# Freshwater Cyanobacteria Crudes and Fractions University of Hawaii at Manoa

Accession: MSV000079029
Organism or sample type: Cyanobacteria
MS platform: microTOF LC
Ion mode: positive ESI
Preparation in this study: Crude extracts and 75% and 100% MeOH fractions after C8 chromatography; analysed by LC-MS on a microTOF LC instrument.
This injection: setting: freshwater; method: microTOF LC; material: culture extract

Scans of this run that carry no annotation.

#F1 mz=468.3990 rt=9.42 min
ions <- data.frame(mz = c(226.2102, 254.2506, 268.2661, 275.2725, 276.1856, 304.2160, 309.2398, 320.3307, 324.3608, 325.3511, 338.3799, 345.3470, 346.3815, 347.1959, 352.3452, 357.2570, 363.3599, 364.3601, 365.3734, 366.3688, 381.3696, 382.3686, 390.3654, 406.3702, 408.3915, 424.4021, 465.4188, 466.4743),
  intensity = c(13, 7, 6, 8, 8, 6, 12, 6, 15, 8, 6, 23, 6, 8, 12, 6, 39, 7, 6, 7, 100, 31, 6, 9, 7, 9, 14, 8))

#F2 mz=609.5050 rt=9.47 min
ions <- data.frame(mz = c(200.0951, 230.1933, 239.2363, 242.1141, 244.1816, 251.2346, 256.2608, 271.1869, 284.1880, 294.1877, 310.3169, 313.2688, 314.2644, 315.2661, 328.1742, 331.1719, 339.1935, 353.2503, 354.2752, 406.3060, 415.2203, 530.4271, 558.4171, 562.4614, 591.4831, 592.5003, 606.4498, 607.4223),
  intensity = c(9, 9, 9, 9, 11, 20, 9, 12, 12, 14, 10, 100, 17, 9, 9, 10, 13, 11, 10, 11, 10, 13, 9, 9, 28, 15, 11, 15))

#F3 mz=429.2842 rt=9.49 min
ions <- data.frame(mz = c(219.0903, 233.1039, 247.1155, 248.1242, 260.1236, 261.1346, 291.1507, 303.1718, 304.1877, 316.1465, 335.2182, 345.1936, 346.1989, 347.2127, 359.2080, 360.2016, 361.2143, 369.2381, 371.1983, 373.2205, 374.2223, 387.2429, 388.2374, 399.2314, 401.2458, 411.2793, 426.4137, 429.2828),
  intensity = c(2, 2, 3, 3, 2, 2, 1, 2, 2, 1, 1, 5, 1, 2, 10, 2, 1, 1, 2, 5, 2, 7, 3, 1, 1, 1, 1, 100))

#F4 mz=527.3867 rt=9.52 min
ions <- data.frame(mz = c(239.2462, 266.2028, 268.2556, 269.1647, 287.1077, 292.1849, 300.2486, 319.2173, 325.3626, 348.2301, 354.2392, 360.1667, 378.2566, 388.8178, 405.3044, 411.4102, 416.4553, 420.4506, 426.8351, 443.3889, 459.2190, 466.4484, 468.4446, 488.4100, 509.4105, 523.3015, 524.4120, 525.3805),
  intensity = c(37, 52, 44, 54, 33, 40, 50, 37, 48, 33, 35, 44, 40, 33, 50, 33, 46, 58, 33, 38, 40, 100, 54, 48, 52, 44, 62, 42))

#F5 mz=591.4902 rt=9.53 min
ions <- data.frame(mz = c(191.1707, 229.0921, 260.1429, 264.1598, 266.1749, 299.2044, 313.2740, 322.2083, 322.2998, 324.1505, 326.1565, 327.2023, 334.2998, 338.0399, 392.3021, 436.2771, 437.2768, 442.3024, 449.2876, 455.7422, 466.3085, 476.3279, 529.4146, 546.4163, 573.5364, 579.0608, 589.4448, 589.8792),
  intensity = c(22, 27, 23, 20, 27, 27, 27, 24, 27, 32, 26, 20, 23, 20, 68, 100, 27, 23, 21, 25, 23, 20, 25, 23, 28, 22, 87, 27))

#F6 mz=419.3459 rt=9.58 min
ions <- data.frame(mz = c(152.0687, 153.0487, 158.8399, 210.8768, 214.1478, 218.1025, 275.2435, 277.2247, 280.1832, 293.1992, 312.3415, 315.1982, 338.2509, 366.2409, 373.2275, 386.2453, 389.2579, 398.3276, 416.1951, 416.3864, 416.9801, 417.3620, 419.3434),
  intensity = c(6, 13, 4, 2, 7, 9, 5, 5, 4, 2, 7, 6, 6, 4, 5, 6, 4, 5, 3, 59, 3, 15, 100))

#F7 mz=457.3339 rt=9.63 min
ions <- data.frame(mz = c(176.1085, 221.2202, 233.1526, 234.0880, 245.1288, 260.2457, 269.1333, 273.8177, 275.1272, 289.2503, 303.1495, 312.1162, 313.1983, 332.9725, 341.1293, 341.2118, 345.2125, 346.2200, 351.1625, 380.0688, 382.2467, 409.3706, 436.2502, 441.4180, 454.4042, 455.3010, 455.4304, 457.3347),
  intensity = c(7, 11, 12, 6, 7, 5, 7, 6, 8, 9, 8, 5, 9, 6, 8, 7, 12, 9, 7, 6, 7, 6, 5, 6, 19, 27, 6, 100))

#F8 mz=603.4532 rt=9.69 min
ions <- data.frame(mz = c(228.2053, 251.1908, 274.1870, 290.1924, 291.1930, 292.1897, 301.1550, 313.2651, 317.1024, 319.2156, 322.1968, 329.0492, 329.2491, 333.1948, 334.1903, 347.2169, 348.2232, 367.3446, 408.4087, 443.3755, 457.3631, 519.3452, 556.9418, 565.4739, 586.4124, 600.4985, 601.4478, 603.4532),
  intensity = c(1, 1, 1, 3, 10, 2, 1, 5, 1, 1, 1, 1, 1, 13, 3, 6, 1, 1, 1, 1, 1, 1, 1, 1, 1, 3, 7, 100))

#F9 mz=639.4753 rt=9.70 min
ions <- data.frame(mz = c(210.1554, 214.2154, 233.1039, 238.0251, 241.2024, 256.0058, 259.1218, 271.1450, 284.1384, 286.1472, 301.1690, 302.1293, 326.1910, 327.1656, 354.2314, 411.2646, 429.3542, 473.1912, 590.4987, 593.4225, 594.2957, 608.3276, 619.6302, 620.4451, 636.4463, 636.5478, 637.4789, 639.4739),
  intensity = c(2, 2, 4, 2, 3, 2, 3, 3, 3, 2, 4, 3, 2, 3, 2, 9, 2, 2, 2, 3, 3, 4, 2, 2, 4, 6, 2, 100))

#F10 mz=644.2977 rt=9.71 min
ions <- data.frame(mz = c(184.1157, 192.0797, 208.1071, 209.1064, 233.1035, 234.1105, 245.0996, 246.1095, 259.1252, 269.1124, 274.1514, 284.1419, 286.1490, 301.1653, 302.1666, 303.1738, 347.1791, 348.1695, 371.2352, 578.2787, 594.2986, 608.3195, 609.3220, 628.5144, 640.4592, 641.4916, 642.4890, 644.2974),
  intensity = c(2, 1, 2, 2, 8, 3, 2, 1, 2, 2, 5, 3, 2, 11, 2, 1, 2, 3, 1, 1, 1, 10, 5, 1, 2, 10, 7, 100))

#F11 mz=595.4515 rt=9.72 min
ions <- data.frame(mz = c(201.1606, 219.2054, 224.0737, 234.1367, 269.2065, 297.2957, 308.2485, 309.1277, 311.1709, 311.3205, 323.2598, 333.1976, 339.2129, 342.1235, 357.1332, 366.3782, 384.2309, 420.3236, 441.3376, 485.0488, 547.4598, 550.4619, 553.4004, 574.4528, 577.4194, 592.4494, 593.4219, 595.4481),
  intensity = c(1, 1, 1, 1, 1, 1, 1, 1, 1, 1, 2, 1, 2, 2, 1, 1, 1, 1, 1, 1, 1, 1, 5, 1, 1, 1, 3, 100))

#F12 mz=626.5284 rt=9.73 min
ions <- data.frame(mz = c(218.0931, 245.0789, 245.9379, 269.9496, 270.9456, 280.2365, 286.1903, 289.9385, 313.2699, 314.2802, 325.2458, 330.1403, 341.3052, 393.9721, 415.9525, 539.9980, 542.0531, 559.0026, 563.4475, 565.4436, 571.4316, 622.0260, 623.0246, 623.4471, 624.0403, 624.4514, 624.6546, 624.8299),
  intensity = c(11, 13, 11, 13, 14, 16, 12, 14, 32, 19, 27, 13, 13, 13, 12, 14, 16, 13, 22, 12, 13, 54, 100, 42, 31, 19, 12, 14))

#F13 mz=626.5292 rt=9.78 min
ions <- data.frame(mz = c(188.1508, 205.1826, 223.2005, 259.1055, 269.9601, 291.1942, 313.2667, 315.2775, 325.2261, 331.9582, 344.1855, 376.3250, 394.9507, 414.9698, 479.0028, 485.1471, 490.4266, 495.3374, 563.4602, 564.4648, 565.4739, 579.5262, 610.5032, 622.0211, 623.0236, 623.4767, 624.0413, 624.4605),
  intensity = c(14, 10, 16, 10, 12, 12, 88, 12, 34, 11, 12, 18, 12, 12, 11, 11, 11, 10, 99, 24, 14, 11, 18, 73, 100, 14, 34, 17))

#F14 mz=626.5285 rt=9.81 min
ions <- data.frame(mz = c(163.1020, 183.1308, 233.1874, 239.2363, 242.2034, 299.2050, 313.2704, 325.2267, 359.1633, 361.2200, 385.2437, 439.3275, 477.9849, 508.4326, 540.0085, 541.0032, 541.9997, 547.4192, 554.4323, 563.4611, 564.4670, 567.4375, 610.5020, 622.0190, 623.0271, 623.4122, 624.0283, 624.4076),
  intensity = c(15, 15, 18, 16, 27, 18, 100, 25, 17, 18, 16, 16, 23, 18, 21, 18, 16, 17, 16, 91, 17, 16, 16, 77, 98, 28, 34, 23))

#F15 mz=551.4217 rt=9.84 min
ions <- data.frame(mz = c(144.0721, 183.0877, 207.0894, 211.1176, 235.1131, 270.2722, 278.1914, 288.1564, 292.1740, 293.1664, 295.1832, 296.1899, 296.2865, 298.3376, 328.1356, 365.2900, 399.9833, 444.1544, 487.3962, 503.4000, 509.3783, 514.7043, 536.4686, 547.4432, 548.4138, 549.3535, 549.5928, 551.4228),
  intensity = c(2, 1, 1, 1, 2, 1, 1, 1, 1, 2, 7, 3, 1, 1, 2, 3, 2, 1, 1, 2, 2, 2, 1, 2, 2, 5, 1, 100))

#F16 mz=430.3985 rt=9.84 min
ions <- data.frame(mz = c(190.1497, 209.0571, 228.2245, 247.1590, 261.2545, 274.2397, 296.1208, 312.2852, 326.3428, 328.2204, 371.1737, 374.2751, 375.3364, 381.4371, 386.3706, 396.2566, 412.3546, 413.4168, 414.4024, 415.3372, 420.4454, 426.2953, 427.3488, 428.3283, 428.3794, 430.3940),
  intensity = c(3, 6, 6, 8, 6, 10, 3, 10, 8, 8, 11, 8, 6, 8, 7, 3, 7, 3, 6, 8, 5, 4, 9, 13, 10, 100))

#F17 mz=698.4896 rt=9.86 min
ions <- data.frame(mz = c(211.0990, 240.1640, 253.1680, 255.2516, 258.1624, 282.1714, 293.1400, 326.1219, 355.3319, 370.2287, 371.2229, 383.1945, 393.3434, 435.2522, 442.2354, 467.3415, 469.2974, 538.9468, 563.4935, 588.6104, 595.5281, 677.5018, 690.6443, 695.5078, 695.8753, 695.9906, 696.6483, 698.4890),
  intensity = c(2, 2, 2, 2, 2, 2, 2, 2, 2, 2, 2, 2, 2, 2, 2, 2, 5, 2, 2, 2, 2, 2, 3, 2, 2, 2, 3, 100))

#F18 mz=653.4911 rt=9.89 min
ions <- data.frame(mz = c(199.1494, 244.1916, 260.1326, 269.0706, 289.1745, 298.2165, 300.2928, 301.2878, 317.1138, 321.1907, 323.1472, 340.1818, 353.2202, 387.2357, 397.2597, 411.2680, 412.2640, 415.3372, 416.1561, 472.3018, 557.3932, 611.4417, 612.4427, 633.4096, 635.4229, 649.4352, 651.4926, 653.4890),
  intensity = c(1, 1, 2, 1, 2, 2, 1, 1, 2, 1, 1, 2, 1, 1, 1, 1, 1, 1, 1, 1, 1, 3, 2, 1, 1, 3, 2, 100))

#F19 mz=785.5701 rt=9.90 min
ions <- data.frame(mz = c(158.0295, 252.1434, 259.1568, 281.1657, 288.1456, 289.1472, 291.1616, 304.1159, 313.2773, 314.2822, 315.2096, 328.1396, 349.1109, 374.2997, 385.2437, 515.3657, 581.3731, 659.4271, 700.6480, 717.8790, 743.3792, 770.0142, 781.5325, 782.5206, 783.3552, 783.5722, 783.9799, 785.5746),
  intensity = c(5, 5, 5, 7, 5, 6, 5, 5, 5, 5, 8, 5, 6, 5, 5, 7, 6, 5, 5, 6, 5, 9, 7, 6, 7, 90, 7, 100))

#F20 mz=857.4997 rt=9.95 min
ions <- data.frame(mz = c(290.1400, 313.2671, 317.1932, 319.2190, 320.2277, 353.2649, 371.3089, 375.2513, 377.2654, 393.2516, 394.2602, 481.2936, 521.3317, 580.2886, 592.5165, 601.2612, 615.4895, 619.2736, 631.4846, 632.4875, 633.4903, 673.4975, 729.4368, 835.2131, 853.5669, 854.6324, 855.6389, 857.5045),
  intensity = c(4, 7, 4, 19, 11, 8, 3, 3, 4, 9, 8, 4, 4, 3, 3, 3, 7, 9, 100, 44, 19, 4, 3, 3, 5, 4, 7, 34))

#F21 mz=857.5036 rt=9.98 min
ions <- data.frame(mz = c(230.9871, 313.2725, 319.2202, 320.2250, 341.1765, 353.2687, 375.2458, 376.2566, 391.3484, 393.2574, 394.2539, 395.2675, 433.2065, 485.2875, 545.0760, 579.2835, 602.4395, 615.4886, 616.4766, 619.2704, 620.2694, 631.4863, 632.4888, 633.4988, 634.4731, 855.5063, 855.6459, 857.5018),
  intensity = c(4, 6, 25, 8, 4, 5, 7, 3, 3, 17, 5, 3, 4, 3, 3, 7, 3, 4, 3, 6, 9, 100, 37, 14, 5, 3, 4, 35))

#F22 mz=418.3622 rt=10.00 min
ions <- data.frame(mz = c(162.1251, 188.1508, 245.1787, 316.2856, 358.3426, 359.3443, 376.3514, 377.3590, 416.2341, 416.4001, 418.3591),
  intensity = c(2, 2, 3, 3, 100, 18, 17, 8, 2, 3, 57))

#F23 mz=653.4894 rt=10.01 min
ions <- data.frame(mz = c(225.2011, 233.1721, 234.2245, 241.2024, 242.0744, 242.1637, 267.1709, 272.2482, 279.1598, 288.1269, 297.2297, 313.2714, 324.2482, 335.2550, 341.1411, 353.2633, 365.3387, 372.2430, 385.2379, 440.2771, 470.1985, 556.7462, 575.4865, 591.4976, 650.5236, 650.9587, 651.4506, 653.4895),
  intensity = c(4, 5, 4, 4, 4, 4, 4, 4, 5, 10, 5, 8, 4, 4, 8, 4, 6, 8, 4, 5, 6, 6, 5, 6, 6, 5, 14, 100))

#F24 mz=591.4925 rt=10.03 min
ions <- data.frame(mz = c(150.1254, 217.0306, 233.2207, 251.2374, 252.2357, 261.1309, 266.7335, 267.1709, 274.1025, 279.2302, 281.2405, 282.2356, 297.2344, 302.2845, 307.2589, 308.1534, 313.2616, 316.1609, 336.3192, 346.2345, 365.1804, 442.1951, 452.4414, 481.4055, 571.4164, 588.4531, 589.4562, 591.4903),
  intensity = c(7, 8, 10, 27, 19, 9, 9, 7, 6, 18, 6, 7, 9, 6, 6, 6, 18, 7, 6, 9, 6, 7, 6, 7, 9, 12, 14, 100))

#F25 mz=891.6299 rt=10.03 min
ions <- data.frame(mz = c(233.1786, 244.1639, 313.1921, 369.1766, 389.2428, 390.2478, 447.2903, 505.3292, 506.3318, 561.3585, 562.3655, 563.3749, 564.3650, 621.4158, 622.4204, 679.4509, 680.4558, 737.5032, 738.5035, 795.5344, 796.5408, 854.5740, 887.6030, 888.1068, 888.5859, 889.4468, 889.6261, 891.6423),
  intensity = c(27, 48, 32, 46, 42, 39, 78, 82, 36, 68, 30, 95, 31, 95, 53, 100, 38, 58, 43, 44, 30, 31, 51, 50, 64, 64, 56, 32))

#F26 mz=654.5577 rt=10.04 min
ions <- data.frame(mz = c(227.1280, 255.2210, 257.2311, 279.2277, 281.2405, 289.2504, 313.2746, 317.2159, 341.2824, 353.2702, 355.2598, 365.7166, 371.1817, 384.3184, 426.2163, 458.3315, 459.7793, 495.3549, 499.3605, 525.2866, 569.5589, 591.4883, 592.5005, 610.4926, 619.4875, 633.3677, 651.5373, 652.0261),
  intensity = c(11, 12, 11, 27, 11, 11, 25, 11, 11, 19, 14, 11, 12, 11, 11, 10, 11, 15, 10, 10, 13, 100, 28, 14, 10, 14, 42, 12))

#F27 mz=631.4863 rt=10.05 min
ions <- data.frame(mz = c(319.2187, 320.2263, 375.2445, 629.4563, 631.4869),
  intensity = c(2, 1, 1, 1, 100))

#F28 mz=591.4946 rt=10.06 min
ions <- data.frame(mz = c(202.8457, 220.1029, 251.2325, 256.2404, 259.1260, 261.2209, 279.2240, 280.2265, 282.1928, 291.1833, 295.2986, 297.2407, 308.1199, 312.2924, 313.2738, 318.2727, 335.2796, 339.2463, 347.1722, 353.2747, 445.2971, 491.4153, 528.4324, 539.3909, 570.4264, 588.4516, 589.4210, 591.4985),
  intensity = c(8, 8, 44, 8, 8, 17, 35, 17, 10, 8, 8, 11, 8, 9, 19, 8, 8, 10, 11, 8, 8, 8, 9, 11, 13, 10, 24, 100))

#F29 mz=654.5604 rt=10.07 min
ions <- data.frame(mz = c(150.1176, 151.1268, 263.2331, 279.2323, 280.2308, 297.2407, 305.1506, 313.2729, 314.2845, 337.2711, 347.0558, 353.2679, 354.2704, 388.3278, 391.7647, 488.4100, 511.4267, 521.2911, 534.4869, 575.4922, 591.4927, 592.4877, 593.5138, 605.8080, 638.6085, 651.5141, 652.4988, 652.7490),
  intensity = c(14, 11, 16, 36, 24, 21, 12, 30, 13, 16, 13, 21, 11, 12, 12, 11, 14, 14, 12, 15, 100, 23, 25, 11, 13, 15, 11, 12))

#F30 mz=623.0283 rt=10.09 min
ions <- data.frame(mz = c(245.9324, 247.9289, 287.9466, 289.9488, 290.9245, 309.9533, 311.9415, 329.9558, 331.9596, 351.9569, 356.9439, 373.9583, 385.2400, 393.9632, 395.9687, 413.9696, 415.9705, 455.9854, 475.9810, 476.9959, 477.9865, 494.0066, 539.9988, 540.9973, 558.0118, 591.4850, 602.0184, 623.0242),
  intensity = c(8, 8, 9, 10, 15, 10, 8, 7, 14, 9, 10, 13, 11, 29, 12, 19, 9, 13, 10, 9, 31, 8, 71, 10, 15, 9, 9, 100))

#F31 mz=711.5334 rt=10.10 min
ions <- data.frame(mz = c(226.1588, 272.1641, 277.2141, 294.2699, 307.2365, 310.1822, 313.2660, 321.1678, 322.2045, 326.1104, 326.9974, 327.1438, 329.9782, 358.3302, 369.1717, 371.1860, 381.3250, 385.2469, 429.2617, 439.2510, 469.3087, 471.0955, 473.0886, 492.1363, 498.2928, 632.4536, 665.5141, 711.5344),
  intensity = c(8, 7, 8, 8, 8, 8, 7, 9, 9, 7, 8, 8, 8, 12, 9, 8, 9, 8, 8, 10, 7, 10, 15, 8, 10, 8, 8, 100))

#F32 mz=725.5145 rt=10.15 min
ions <- data.frame(mz = c(150.1254, 258.2545, 261.0588, 265.1637, 285.2314, 297.2737, 328.1396, 430.2661, 439.1976, 445.4181, 469.2802, 470.2863, 471.2496, 497.3041, 498.2975, 499.2944, 551.3101, 552.3361, 591.5215, 593.4766, 607.3790, 608.3900, 642.2866, 662.0652, 663.4404, 721.5145, 723.5541, 725.5112),
  intensity = c(4, 3, 3, 3, 3, 3, 3, 3, 3, 3, 10, 4, 4, 23, 6, 3, 4, 4, 3, 3, 5, 3, 3, 3, 4, 3, 6, 100))

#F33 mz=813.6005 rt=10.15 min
ions <- data.frame(mz = c(148.8861, 192.0973, 210.0815, 236.1602, 277.2672, 292.1196, 300.1271, 301.0555, 315.1530, 324.1105, 329.1334, 331.1488, 335.2913, 424.4021, 515.2541, 543.3751, 554.8978, 579.2816, 591.4895, 701.4075, 742.2326, 780.5215, 788.9859, 792.5992, 809.5787, 810.5547, 811.5759, 813.6025),
  intensity = c(4, 3, 3, 3, 3, 3, 3, 3, 3, 4, 3, 3, 3, 3, 3, 3, 3, 3, 4, 3, 3, 4, 5, 3, 6, 5, 9, 100))

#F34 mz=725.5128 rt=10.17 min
ions <- data.frame(mz = c(311.2849, 313.2734, 319.1490, 328.0819, 421.2432, 439.2048, 455.0757, 461.3114, 469.2820, 469.5076, 481.3495, 495.2630, 496.2670, 497.2944, 498.3019, 499.3321, 549.4957, 553.3463, 572.4226, 585.3825, 607.3699, 663.4718, 677.4551, 685.4239, 722.3608, 723.5515, 723.9894, 725.5151),
  intensity = c(8, 10, 5, 5, 5, 4, 5, 4, 4, 4, 4, 8, 5, 8, 5, 6, 5, 4, 4, 4, 4, 5, 4, 5, 4, 12, 4, 100))

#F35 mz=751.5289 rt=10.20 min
ions <- data.frame(mz = c(150.1254, 151.1347, 180.8862, 211.1454, 278.1489, 286.0610, 314.2483, 319.2629, 372.2676, 373.3384, 379.1994, 495.2881, 496.2956, 497.3010, 498.3038, 544.3768, 560.7393, 636.4517, 693.3425, 694.3655, 709.3761, 710.3773, 711.3782, 712.3705, 729.5229, 748.5630, 749.5107, 751.5210),
  intensity = c(5, 6, 3, 3, 3, 4, 4, 3, 3, 3, 3, 6, 5, 22, 3, 3, 3, 3, 7, 3, 28, 12, 17, 5, 3, 5, 11, 100))

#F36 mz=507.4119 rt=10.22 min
ions <- data.frame(mz = c(171.0277, 211.1268, 219.2054, 220.2069, 227.2241, 242.1474, 258.1521, 267.1707, 273.1009, 281.0482, 282.2704, 305.2954, 310.2580, 339.2325, 340.2432, 378.1822, 380.3251, 381.3276, 412.3806, 424.3233, 433.3923, 458.3179, 461.3936, 462.4760, 490.4407, 505.3380, 505.4026, 505.4372),
  intensity = c(11, 12, 13, 11, 11, 18, 19, 11, 10, 11, 25, 12, 18, 38, 17, 10, 100, 48, 12, 10, 10, 10, 10, 11, 11, 13, 10, 15))

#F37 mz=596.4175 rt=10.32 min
ions <- data.frame(mz = c(212.1036, 266.1531, 267.1605, 277.1395, 292.1677, 293.1697, 313.1219, 328.1422, 329.1434, 330.1410, 331.1473, 596.4122),
  intensity = c(2, 3, 2, 3, 8, 4, 6, 100, 21, 27, 3, 9))

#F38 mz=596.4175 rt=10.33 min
ions <- data.frame(mz = c(256.1693, 266.1519, 274.1547, 277.1470, 278.1542, 292.1665, 293.1723, 313.1229, 328.1429, 329.1479, 330.1388, 331.1475, 596.4120),
  intensity = c(4, 2, 3, 4, 3, 12, 2, 2, 100, 21, 22, 4, 9))

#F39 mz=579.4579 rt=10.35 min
ions <- data.frame(mz = c(144.0798, 205.1857, 219.1676, 234.1172, 237.1414, 238.1431, 262.1517, 283.2668, 294.1933, 295.1819, 296.1903, 306.2596, 323.2692, 324.2734, 325.2860, 328.1396, 335.2978, 341.2692, 389.2705, 396.3201, 440.2704, 441.2765, 537.3868, 546.4014, 575.4584, 576.4822, 577.5014, 579.4551),
  intensity = c(1, 1, 1, 1, 2, 1, 1, 1, 2, 8, 2, 1, 12, 3, 2, 1, 1, 3, 2, 1, 3, 2, 2, 1, 2, 4, 2, 100))

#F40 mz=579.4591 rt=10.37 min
ions <- data.frame(mz = c(234.1172, 253.1376, 254.2646, 275.1061, 295.1926, 296.1976, 306.1537, 306.2655, 311.1709, 323.2682, 324.2593, 340.1646, 341.2761, 374.2134, 378.2814, 389.3711, 404.2912, 433.3260, 440.2581, 452.3329, 552.9324, 559.5680, 564.5193, 565.5194, 575.4586, 576.4490, 577.4852, 579.4525),
  intensity = c(3, 3, 2, 3, 6, 2, 3, 5, 2, 12, 3, 2, 12, 3, 3, 4, 4, 3, 3, 3, 3, 3, 3, 2, 6, 9, 6, 100))

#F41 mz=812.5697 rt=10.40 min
ions <- data.frame(mz = c(135.0960, 150.1255, 151.1270, 194.0904, 223.1967, 236.1994, 243.9725, 278.1875, 279.1789, 353.2681, 417.2492, 454.4096, 467.2942, 478.4031, 496.8424, 504.3444, 526.8656, 574.4222, 583.8875, 591.4877, 602.3925, 808.8489, 809.2032, 809.5228, 809.6608, 809.8928, 810.5373, 810.6573),
  intensity = c(3, 100, 14, 3, 3, 4, 5, 5, 4, 6, 4, 3, 4, 4, 4, 4, 5, 4, 4, 5, 4, 5, 10, 5, 4, 4, 7, 5))

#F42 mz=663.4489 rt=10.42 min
ions <- data.frame(mz = c(214.0919, 231.2003, 251.0391, 282.1071, 292.1741, 383.1314, 384.1407, 439.1968, 440.2106, 450.4234, 495.2593, 496.2672, 497.2636, 502.4136, 532.8524, 551.3179, 552.3307, 553.3404, 587.5746, 607.3842, 608.3900, 609.3879, 615.4613, 642.4320, 644.5342, 660.5580, 661.4987, 663.4495),
  intensity = c(7, 9, 11, 10, 10, 32, 12, 81, 12, 8, 100, 38, 8, 8, 7, 67, 44, 17, 11, 100, 36, 9, 8, 8, 8, 11, 18, 26))

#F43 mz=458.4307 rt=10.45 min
ions <- data.frame(mz = c(220.1218, 220.1880, 232.1026, 256.2710, 258.2443, 263.2675, 289.2721, 302.2845, 318.8530, 333.2168, 344.3275, 354.3712, 355.3559, 385.3814, 403.3663, 414.3505, 417.3664, 455.1981, 455.4398, 456.4217, 458.4310),
  intensity = c(1, 2, 5, 4, 5, 2, 5, 6, 7, 4, 5, 6, 7, 4, 5, 3, 5, 2, 10, 6, 100))

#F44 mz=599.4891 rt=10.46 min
ions <- data.frame(mz = c(202.1201, 204.1279, 216.1394, 254.1833, 268.2870, 313.2526, 321.1107, 326.2528, 328.1396, 337.2903, 361.2321, 380.3149, 382.3430, 396.3254, 410.3319, 411.3327, 418.2902, 419.4005, 430.2793, 475.3884, 478.4437, 506.4389, 507.4323, 509.8710, 551.3297, 558.4623, 597.4901, 599.4905),
  intensity = c(13, 14, 14, 14, 13, 15, 15, 15, 17, 15, 15, 20, 15, 15, 23, 14, 17, 14, 25, 14, 19, 28, 23, 16, 19, 15, 86, 100))

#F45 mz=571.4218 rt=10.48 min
ions <- data.frame(mz = c(221.1065, 222.1154, 236.1279, 238.1022, 249.1316, 250.1395, 263.1422, 264.1319, 265.1292, 277.1347, 278.1406, 291.1469, 296.2356, 297.2408, 361.2260, 426.3967, 433.3155, 446.3560, 447.3333, 448.3313, 473.3445, 474.3552, 475.3586, 476.3570, 487.3618, 488.3711, 568.4810, 571.4204),
  intensity = c(1, 3, 1, 2, 2, 2, 2, 4, 4, 2, 2, 5, 2, 1, 1, 1, 1, 1, 9, 2, 5, 4, 5, 4, 6, 2, 2, 100))

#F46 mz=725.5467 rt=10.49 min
ions <- data.frame(mz = c(162.0860, 248.1020, 249.1473, 258.1521, 293.1992, 306.1648, 439.1950, 470.3229, 495.2573, 496.2515, 551.3163, 552.3326, 597.4587, 607.3900, 608.3791, 627.3979, 643.5958, 663.4484, 664.4619, 685.4317, 686.4454, 688.2676, 705.4677, 716.9571, 722.6522, 722.9725, 723.5269, 725.5468),
  intensity = c(7, 5, 5, 4, 4, 5, 9, 5, 18, 5, 17, 8, 5, 11, 9, 5, 5, 7, 10, 9, 4, 5, 6, 6, 5, 5, 17, 100))

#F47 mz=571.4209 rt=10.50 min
ions <- data.frame(mz = c(222.1102, 223.1118, 236.1239, 237.1038, 250.1385, 263.1204, 264.1321, 277.1266, 289.1311, 291.1505, 306.1811, 319.1832, 333.2241, 377.3645, 447.3323, 462.3526, 473.3533, 474.3483, 475.3594, 476.3648, 487.3547, 488.3818, 508.4672, 555.4161, 556.4182, 568.5081, 569.4689, 571.4216),
  intensity = c(2, 2, 1, 2, 2, 5, 2, 1, 1, 7, 1, 1, 2, 1, 11, 2, 2, 3, 3, 2, 3, 1, 2, 1, 1, 2, 2, 100))

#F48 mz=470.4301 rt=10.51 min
ions <- data.frame(mz = c(169.0826, 211.1268, 249.2681, 265.2572, 269.1229, 289.2829, 321.2821, 330.3141, 331.9613, 349.3421, 350.3746, 351.0192, 366.3508, 393.2297, 405.9977, 413.3779, 414.3635, 426.4269, 442.3876, 454.4152, 466.4462, 467.0935, 467.4129, 467.9343, 468.4280, 468.7068, 468.8448, 470.4283),
  intensity = c(3, 3, 3, 3, 2, 1, 3, 3, 1, 3, 2, 1, 6, 3, 1, 2, 2, 3, 3, 5, 2, 1, 6, 2, 7, 2, 1, 100))

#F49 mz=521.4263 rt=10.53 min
ions <- data.frame(mz = c(173.0344, 241.1628, 242.2728, 255.1396, 259.1979, 262.1620, 265.2675, 268.1617, 270.2799, 280.1725, 289.2070, 300.0609, 339.2148, 340.2427, 341.1529, 350.3627, 353.2471, 381.6613, 412.3882, 445.4316, 472.3988, 488.3255, 492.4333, 501.2997, 518.4038, 519.4056, 519.5302, 521.4309),
  intensity = c(27, 21, 24, 26, 34, 26, 24, 26, 51, 31, 22, 21, 60, 29, 20, 21, 42, 23, 31, 26, 28, 23, 26, 28, 100, 28, 20, 87))

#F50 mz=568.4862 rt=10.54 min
ions <- data.frame(mz = c(263.1641, 273.1114, 282.2817, 284.2793, 299.3045, 300.3039, 301.3100, 310.3076, 311.3059, 316.1433, 322.8837, 323.2733, 324.3502, 327.3310, 361.1837, 378.3838, 456.2051, 475.3546, 476.4348, 478.8494, 508.4628, 509.4656, 510.4223, 518.0215, 526.4978, 553.4122, 565.4295, 566.4534),
  intensity = c(24, 19, 52, 22, 32, 31, 23, 44, 20, 25, 17, 19, 41, 32, 20, 43, 20, 19, 27, 22, 100, 57, 24, 29, 37, 24, 21, 34))

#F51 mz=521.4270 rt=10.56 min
ions <- data.frame(mz = c(171.0382, 189.1665, 242.2927, 267.2855, 269.2484, 270.3192, 272.1431, 279.2770, 282.2035, 284.0591, 296.3073, 300.2707, 309.2398, 313.2660, 337.7939, 339.2233, 353.2410, 354.2273, 360.3119, 412.3935, 427.4411, 472.4543, 486.4397, 500.4202, 518.2603, 518.4181, 519.3317, 521.4299),
  intensity = c(60, 24, 20, 23, 20, 29, 27, 20, 20, 25, 23, 28, 28, 24, 28, 96, 100, 23, 22, 45, 26, 26, 23, 29, 21, 58, 23, 49))
